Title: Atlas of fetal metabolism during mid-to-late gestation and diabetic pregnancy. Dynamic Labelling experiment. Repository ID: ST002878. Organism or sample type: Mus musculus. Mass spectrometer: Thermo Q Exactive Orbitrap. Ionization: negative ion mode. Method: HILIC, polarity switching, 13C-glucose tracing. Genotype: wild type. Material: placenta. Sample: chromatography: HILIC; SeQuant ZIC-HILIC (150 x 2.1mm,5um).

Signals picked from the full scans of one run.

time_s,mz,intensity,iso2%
1431,405.0287,1.9e4,-
1431,257.2385,8.9e3,-
1431,140.9846,6.5e3,-
1431,136.0389,6.2e3,-
1435,403.0286,2.2e4,-
1438,100.9245,1.2e4,-
1438,254.1025,7.6e3,-
1438,194.0810,6.9e3,-
1441,342.1336,1.0e4,-
1445,108.0202,1.6e4,-
1445,240.1424,1.5e4,-
1445,94.9821,1.0e4,-
1445,239.1109,7.2e3,-
1448,116.9194,1.1e4,-
1448,197.0808,9.9e3,-
1448,668.7624,9.5e3,-
1448,196.0966,9.2e3,-
1448,88.0471,8.8e3,-
1448,178.9326,8.5e3,-
1448,352.8611,7.9e3,-
1448,123.0437,7.5e3,-
1452,666.7753,7.0e3,-
1455,241.1799,7.8e3,-
1455,281.1499,7.6e3,-
1459,94.9824,1.0e4,-
1459,325.1549,8.5e3,-
1459,101.9875,8.4e3,-
1462,166.0453,2.0e4,-
1462,186.0767,8.7e3,-
1462,139.0498,7.5e3,-
1466,215.1640,8.6e3,-
1466,532.9381,7.5e3,-
1466,275.0916,6.8e3,-
1469,628.7687,1.2e4,-
1469,404.8707,1.1e4,-
1469,149.0454,1.1e4,-
1469,234.1571,9.0e3,-
1469,146.0345,8.5e3,-
1469,251.1644,8.0e3,-
1472,131.0349,1.2e4,-
1472,135.0549,9.5e3,-
1472,187.1327,9.4e3,-
1472,237.0904,6.7e3,-
1472,154.0608,6.5e3,-
1472,132.9280,6.2e3,-
1476,225.0757,1.1e4,-
1476,394.1525,8.3e3,-
1479,330.1701,1.3e4,-
1479,194.0810,8.0e3,-
1479,71.0124,8.0e3,-
1479,239.1285,7.9e3,-
1483,223.1077,1.2e4,-
1483,436.1632,7.5e3,-
1483,139.0386,7.5e3,-
1486,108.0203,1.6e4,-
1486,351.8888,9.8e3,-
1486,241.1437,9.3e3,-
1486,154.0495,9.0e3,-
1489,243.0865,1.1e4,-
1489,228.9426,1.1e4,-
1489,403.1836,8.7e3,-
1489,227.1277,7.5e3,-
1493,241.0709,1.2e4,-
1493,173.1170,1.1e4,-
1493,293.1499,8.9e3,-
1497,231.0411,1.1e4,-
1497,298.1553,9.3e3,-
1497,102.9884,7.4e3,-
1500,234.1570,7.9e3,-
1500,221.1172,6.7e3,-
1503,801.8377,1.3e4,-
1503,122.9701,9.7e3,-
1503,159.1012,9.2e3,-
1503,172.0604,9.0e3,-
1507,417.8603,1.1e4,-
1507,486.9898,1.0e4,-
1510,163.0387,1.1e4,-
1510,734.7331,1.1e4,-
1510,185.9632,9.4e3,-
1510,254.1026,8.8e3,-
1510,196.0967,8.8e3,-
1514,266.1505,1.2e4,-
1514,362.8899,8.7e3,-
1514,197.1534,8.4e3,-
1514,121.0644,8.3e3,-
1514,251.1645,8.3e3,-
1521,223.1330,1.1e4,-
1521,342.1334,1.1e4,-
1521,780.2941,9.8e3,-
1521,473.2809,7.7e3,-
1524,167.0524,2.0e4,-
1524,122.0314,1.2e4,-
1524,116.9194,8.5e3,-
1528,142.9225,1.2e4,-
1528,122.9707,1.1e4,-
1531,375.8678,1.4e4,-
1531,562.7968,1.3e4,-
1531,122.0233,7.4e3,-
1534,461.1584,1.4e4,-
1538,297.0459,1.2e4,-
